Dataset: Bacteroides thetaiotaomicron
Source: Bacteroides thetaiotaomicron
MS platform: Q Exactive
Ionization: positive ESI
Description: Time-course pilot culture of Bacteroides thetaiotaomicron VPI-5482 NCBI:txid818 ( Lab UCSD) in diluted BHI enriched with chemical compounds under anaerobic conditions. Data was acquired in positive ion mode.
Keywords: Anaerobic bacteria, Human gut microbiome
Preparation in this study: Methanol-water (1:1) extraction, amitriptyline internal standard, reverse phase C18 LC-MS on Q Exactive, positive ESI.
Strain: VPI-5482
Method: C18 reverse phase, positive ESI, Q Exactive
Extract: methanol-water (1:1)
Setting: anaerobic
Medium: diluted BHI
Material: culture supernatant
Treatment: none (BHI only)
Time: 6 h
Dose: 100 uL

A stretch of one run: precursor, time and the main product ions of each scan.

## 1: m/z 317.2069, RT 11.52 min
62.982 (66), 117.070 (10), 118.073 (9), 229.128 (6), 317.207 (100)
